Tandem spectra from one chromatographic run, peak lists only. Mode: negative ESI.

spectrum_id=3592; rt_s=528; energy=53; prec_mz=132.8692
"ProductMz","Abund"
"132.8693","100"
"68.9958","18"
"112.9873","2"
"91.9912","2"
"115.0049","1"
"71.0142","1"
$$$$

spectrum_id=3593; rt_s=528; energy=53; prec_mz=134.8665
"ProductMz","Abund"
"134.8668","100"
"87.6692","1"
"61.5472","1"
"119.3886","1"
"61.9884","1"
"67.2068","1"
$$$$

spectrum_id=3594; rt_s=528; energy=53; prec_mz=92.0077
"ProductMz","Abund"
"57.1491","100"
"61.9431","96"
"62.3950","95"
"50.8889","92"
$$$$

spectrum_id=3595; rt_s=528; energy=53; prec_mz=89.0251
"ProductMz","Abund"
"89.0251","100"
"60.9931","11"
"53.9321","6"
$$$$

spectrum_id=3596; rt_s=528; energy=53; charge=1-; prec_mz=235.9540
"ProductMz","Abund"
"61.9883","100"
"63.9926","4"
"59.9146","2"
"54.8997","2"
$$$$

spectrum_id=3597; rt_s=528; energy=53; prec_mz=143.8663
"ProductMz","Abund"
"143.8668","100"
"91.9925","74"
"100.6419","63"
"86.6827","58"
"125.3619","58"
"78.2896","57"
"50.8794","56"
"78.7014","56"
"71.6204","55"
"57.9083","53"
$$$$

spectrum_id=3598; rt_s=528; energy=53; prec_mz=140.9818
"ProductMz","Abund"
"68.9958","100"
"76.9705","13"
"119.9229","5"
"79.9911","5"
"64.0044","4"
$$$$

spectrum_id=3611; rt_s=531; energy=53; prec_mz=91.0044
"ProductMz","Abund"
"87.8995","100"
"80.3514","98"
"88.3043","93"
"66.1745","90"
"55.4828","87"
$$$$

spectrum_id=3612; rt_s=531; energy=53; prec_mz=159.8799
"ProductMz","Abund"
"61.9883","100"
"141.8695","83"
"159.8799","48"
"91.9911","6"
"91.0665","4"
"70.0805","3"
$$$$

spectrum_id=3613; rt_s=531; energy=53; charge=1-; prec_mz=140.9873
"ProductMz","Abund"
"68.9958","100"
"76.9704","9"
"90.5043","5"
"81.9756","5"
$$$$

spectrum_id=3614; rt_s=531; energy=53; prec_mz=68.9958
"ProductMz","Abund"
"51.1945","100"
$$$$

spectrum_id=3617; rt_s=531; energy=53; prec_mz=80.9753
"ProductMz","Abund"
"71.2453","100"
"63.2476","81"
"52.9033","79"
$$$$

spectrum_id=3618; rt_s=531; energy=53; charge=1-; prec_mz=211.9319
"ProductMz","Abund"
"155.9482","100"
"68.9958","89"
"122.0507","42"
"74.0594","35"
"64.9294","32"
"67.0527","31"
$$$$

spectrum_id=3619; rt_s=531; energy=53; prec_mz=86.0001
"ProductMz","Abund"
"86.0001","100"
"59.0728","9"
"76.7449","8"
"69.6693","8"
$$$$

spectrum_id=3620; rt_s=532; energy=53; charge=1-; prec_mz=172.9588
"ProductMz","Abund"
"155.9482","100"
"77.9699","12"
"76.9700","7"
"95.9813","4"
"71.9903","4"
"91.9881","3"
"89.1209","3"
$$$$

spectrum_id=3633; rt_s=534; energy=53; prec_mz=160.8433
"ProductMz","Abund"
"160.8434","100"
"91.9887","1"
"91.9936","1"
"114.0152","1"
$$$$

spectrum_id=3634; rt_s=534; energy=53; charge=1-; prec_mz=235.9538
"ProductMz","Abund"
"61.9882","100"
$$$$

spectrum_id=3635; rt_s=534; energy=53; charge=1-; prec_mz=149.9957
"ProductMz","Abund"
"149.9959","100"
"106.0058","63"
"91.9922","51"
"119.0051","30"
"93.8672","28"
"65.9325","25"
$$$$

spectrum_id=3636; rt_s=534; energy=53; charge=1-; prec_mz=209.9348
"ProductMz","Abund"
"155.9483","100"
"172.2249","22"
"122.2659","20"
"103.2468","19"
"50.5320","17"
"119.3458","17"
"136.2675","16"
"67.6657","16"
"70.4078","15"
"56.9080","15"
$$$$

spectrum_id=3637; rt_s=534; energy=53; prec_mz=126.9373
"ProductMz","Abund"
"82.9466","100"
"114.9423","5"
"50.9373","4"
$$$$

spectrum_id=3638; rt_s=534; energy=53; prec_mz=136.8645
"ProductMz","Abund"
"136.8642","100"
"93.0354","10"
"91.9910","7"
"92.9205","5"
"118.9962","4"
$$$$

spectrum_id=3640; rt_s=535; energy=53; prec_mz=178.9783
"ProductMz","Abund"
"84.9913","100"
"91.9914","5"
"95.2994","4"
"106.2455","4"
"78.4811","4"
"52.3338","3"
"53.5759","3"
$$$$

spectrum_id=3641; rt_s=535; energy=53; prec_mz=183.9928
"ProductMz","Abund"
"68.9958","100"
"69.9993","52"
"113.9902","23"
"112.9872","14"
"137.9062","9"
"132.0175","5"
"59.9805","4"
$$$$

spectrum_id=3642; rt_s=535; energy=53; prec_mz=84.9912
"ProductMz","Abund"
"84.9913","100"
"51.7310","5"
$$$$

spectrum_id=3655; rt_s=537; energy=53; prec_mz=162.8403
"ProductMz","Abund"
"162.8405","100"
"118.9939","1"
"127.1688","1"
$$$$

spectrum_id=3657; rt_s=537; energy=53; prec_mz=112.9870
"ProductMz","Abund"
"68.9958","100"
"112.9871","4"
$$$$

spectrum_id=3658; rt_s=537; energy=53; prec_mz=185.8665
"ProductMz","Abund"
"61.9884","100"
"139.8743","80"
"157.8845","44"
"91.9908","11"
"139.9042","8"
"185.8668","7"
"57.0775","3"
$$$$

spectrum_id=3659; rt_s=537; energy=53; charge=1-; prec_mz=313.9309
"ProductMz","Abund"
"61.9883","100"
"277.8792","3"
"259.7448","2"
"164.0954","1"
"108.0777","1"
$$$$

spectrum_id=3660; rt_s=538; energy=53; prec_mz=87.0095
"ProductMz","Abund"
"87.0095","100"
"84.6009","64"
"78.4826","58"
"77.2430","57"
"72.2944","55"
"66.0297","51"
"82.4149","48"
"50.2457","46"
$$$$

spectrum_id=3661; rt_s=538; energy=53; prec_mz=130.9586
"ProductMz","Abund"
"91.9920","100"
"87.0455","43"
"93.9169","36"
"65.9452","35"
"62.9963","32"
$$$$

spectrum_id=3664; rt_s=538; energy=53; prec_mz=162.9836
"ProductMz","Abund"
"118.9941","100"
$$$$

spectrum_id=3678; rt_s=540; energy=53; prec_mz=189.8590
"ProductMz","Abund"
"61.9883","100"
"143.8665","73"
"161.8772","47"
"189.8590","8"
"63.9926","1"
$$$$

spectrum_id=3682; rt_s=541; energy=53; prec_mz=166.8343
"ProductMz","Abund"
"166.8345","100"
"68.9959","35"
"69.0096","26"
"91.9890","8"
"108.0543","8"
"96.8686","7"
$$$$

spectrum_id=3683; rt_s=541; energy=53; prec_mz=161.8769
"ProductMz","Abund"
"143.8664","100"
"161.8772","76"
"61.9884","40"
$$$$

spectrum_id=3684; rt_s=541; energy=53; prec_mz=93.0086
"ProductMz","Abund"
"93.0104","100"
"65.0146","65"
"85.1861","27"
"60.2998","25"
"63.5121","24"
"50.3770","23"
"91.3229","23"
"54.2772","21"
$$$$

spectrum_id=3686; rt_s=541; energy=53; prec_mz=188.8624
"ProductMz","Abund"
"61.9883","100"
"142.8701","35"
"160.8813","18"
"124.8930","11"
"62.9855","9"
"141.8701","9"
"85.9311","7"
"159.8813","5"
"77.9243","4"
"81.9366","4"
$$$$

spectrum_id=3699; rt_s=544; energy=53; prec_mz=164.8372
"ProductMz","Abund"
"164.8375","100"
"96.9612","4"
"86.0858","1"
$$$$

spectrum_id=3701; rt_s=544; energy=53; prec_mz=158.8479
"ProductMz","Abund"
"158.8479","100"
"68.9959","50"
"91.9897","4"
"120.0338","4"
"54.9105","3"
$$$$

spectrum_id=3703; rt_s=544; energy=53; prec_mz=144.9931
"ProductMz","Abund"
"80.9962","100"
"78.9661","39"
"98.9729","33"
"91.9934","16"
"144.9931","16"
"96.9775","11"
"101.0622","10"
"91.9884","10"
"114.1204","9"
$$$$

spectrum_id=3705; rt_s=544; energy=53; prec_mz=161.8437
"ProductMz","Abund"
"143.8665","100"
"161.8442","45"
"61.9884","37"
"91.9920","8"
"157.9432","7"
"154.0108","7"
"105.9501","6"
$$$$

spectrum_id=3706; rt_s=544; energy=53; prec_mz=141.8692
"ProductMz","Abund"
"141.8695","100"
"91.9931","86"
"91.9881","35"
"84.9987","33"
$$$$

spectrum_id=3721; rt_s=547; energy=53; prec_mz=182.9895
"ProductMz","Abund"
"68.9958","100"
"112.9871","27"
$$$$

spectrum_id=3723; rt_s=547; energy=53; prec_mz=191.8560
"ProductMz","Abund"
"61.9884","100"
"145.8634","54"
"163.8742","40"
"191.8564","8"
"91.9924","8"
"176.1947","4"
"123.0445","4"
$$$$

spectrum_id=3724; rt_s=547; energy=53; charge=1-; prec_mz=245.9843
"ProductMz","Abund"
"61.9884","100"
"68.9959","2"
"91.9903","2"
$$$$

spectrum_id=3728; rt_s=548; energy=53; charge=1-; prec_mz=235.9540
"ProductMz","Abund"
"61.9883","100"
"91.9924","4"
"62.9854","4"
"201.1220","2"
$$$$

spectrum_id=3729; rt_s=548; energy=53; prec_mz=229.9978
"ProductMz","Abund"
"68.9959","100"
"69.9992","28"
"113.9903","19"
"112.9867","12"
"183.9937","9"
"91.9937","7"
"97.9321","6"
"91.9885","6"
"55.0533","5"
$$$$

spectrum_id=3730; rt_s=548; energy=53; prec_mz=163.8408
"ProductMz","Abund"
"66.0097","100"
"91.9903","26"
"109.7739","19"
"91.7411","16"
"110.6167","15"
"83.5103","14"
"53.6021","14"
"151.4133","14"
$$$$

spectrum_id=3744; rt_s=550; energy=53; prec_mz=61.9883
"ProductMz","Abund"
"61.9883","100"
$$$$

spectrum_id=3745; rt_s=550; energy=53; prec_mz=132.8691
"ProductMz","Abund"
"132.8693","100"
"68.9959","21"
"112.9871","3"
"91.9907","2"
"63.0372","1"
"56.9552","1"
"83.0691","1"
$$$$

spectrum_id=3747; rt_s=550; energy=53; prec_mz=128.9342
"ProductMz","Abund"
"84.9437","100"
"109.4123","9"
"69.1473","9"
"99.6976","9"
"77.0268","8"
"118.5288","8"
"108.2794","8"
"65.5302","8"
"73.5406","8"
$$$$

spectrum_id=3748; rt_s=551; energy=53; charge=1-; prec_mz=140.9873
"ProductMz","Abund"
"91.9897","100"
"78.9662","43"
"96.9774","40"
"84.0195","37"
"79.0009","36"
"91.9949","35"
$$$$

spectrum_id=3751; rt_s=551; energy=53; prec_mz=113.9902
"ProductMz","Abund"
"69.9993","100"
"68.9958","96"
"70.0299","10"
"85.0874","9"
$$$$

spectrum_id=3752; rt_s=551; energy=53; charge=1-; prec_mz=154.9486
"ProductMz","Abund"
"154.9487","100"
"76.9704","24"
"91.9892","9"
"148.9218","8"
"52.0587","6"
$$$$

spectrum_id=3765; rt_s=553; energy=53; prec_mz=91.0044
"ProductMz","Abund"
"61.0300","100"
"57.6663","100"
"84.9251","95"
"85.0035","94"
"69.6423","79"
$$$$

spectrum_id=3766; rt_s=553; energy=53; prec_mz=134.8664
"ProductMz","Abund"
"134.8668","100"
"130.2341","1"
"84.2031","1"
$$$$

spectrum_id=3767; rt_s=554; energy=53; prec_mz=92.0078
"ProductMz","Abund"
"57.1819","100"
"68.6733","94"
"51.9498","90"
$$$$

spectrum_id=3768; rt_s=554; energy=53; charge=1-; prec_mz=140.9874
"ProductMz","Abund"
"68.9958","100"
"76.9704","10"
"94.9816","8"
"59.0394","5"
$$$$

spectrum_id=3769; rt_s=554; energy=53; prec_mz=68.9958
"ProductMz","Abund"
"55.3983","100"
$$$$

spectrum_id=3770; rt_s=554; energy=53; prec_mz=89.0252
"ProductMz","Abund"
"89.0252","100"
"59.0139","8"
"57.8702","7"
"63.8302","6"
"68.0876","6"
$$$$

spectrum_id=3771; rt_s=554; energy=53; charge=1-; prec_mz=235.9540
"ProductMz","Abund"
"61.9883","100"
"63.9926","5"
"91.9907","5"
"95.0999","2"
"112.8507","1"
"50.9360","1"
$$$$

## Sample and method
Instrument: Thermo Q Exactive Orbitrap
Run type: blank
Title: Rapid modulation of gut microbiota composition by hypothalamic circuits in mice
